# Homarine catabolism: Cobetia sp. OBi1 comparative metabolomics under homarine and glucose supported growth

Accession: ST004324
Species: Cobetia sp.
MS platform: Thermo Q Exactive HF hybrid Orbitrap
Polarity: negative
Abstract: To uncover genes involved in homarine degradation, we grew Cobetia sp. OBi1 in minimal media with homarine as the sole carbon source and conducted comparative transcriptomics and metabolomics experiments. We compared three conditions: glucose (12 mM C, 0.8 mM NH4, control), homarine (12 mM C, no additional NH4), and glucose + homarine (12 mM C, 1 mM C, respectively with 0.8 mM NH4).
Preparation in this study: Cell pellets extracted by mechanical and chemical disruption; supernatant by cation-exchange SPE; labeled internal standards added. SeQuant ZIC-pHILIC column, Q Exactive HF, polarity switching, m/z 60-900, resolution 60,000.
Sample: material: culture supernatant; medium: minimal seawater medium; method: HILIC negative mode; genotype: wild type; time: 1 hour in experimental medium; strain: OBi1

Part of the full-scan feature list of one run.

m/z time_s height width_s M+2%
227.038 96 6.8e6 5 -
221.082 96 1.4e6 5 -
189.113 96 1.2e6 5 -
194.082 96 8.0e5 6 -
311.169 97 7.4e5 95 -
92.049 97 7.3e5 13 -
141.000 98 4.5e6 9 -
213.023 98 2.4e6 7 -
173.118 98 1.8e6 7 -
135.035 98 1.1e6 9 -
63.961 98 8.8e5 7 -
256.237 98 6.9e5 39 -
212.075 99 2.1e9 9 5
143.107 99 9.7e6 6 -
210.041 99 5.9e6 5 -
283.265 99 2.2e6 393 -
148.112 99 1.6e6 9 -
177.091 99 6.5e5 8 -
212.876 99 2.8e6 5 -
211.278 99 2.7e6 6 -
95.979 99 1.2e6 153 -
227.221 99 1.0e6 6 -
210.059 99 9.3e5 13 -
75.008 99 8.1e5 105 -
146.097 99 8.0e5 7 -
91.980 99 6.2e5 13 -
135.944 100 2.1e6 128 -
185.118 100 1.1e6 10 -
211.067 100 8.7e5 5 -
241.018 101 2.5e6 7 -
198.059 101 1.5e6 9 -
216.076 101 5.2e5 11 -
61.987 102 5.0e6 12 -
215.002 102 1.7e6 6 -
184.007 102 1.1e6 30 -
175.097 103 2.1e6 6 -
226.054 103 1.5e6 16 -
225.056 104 7.8e5 6 -
325.185 104 6.7e5 35 -
106.040 105 3.8e7 3 -
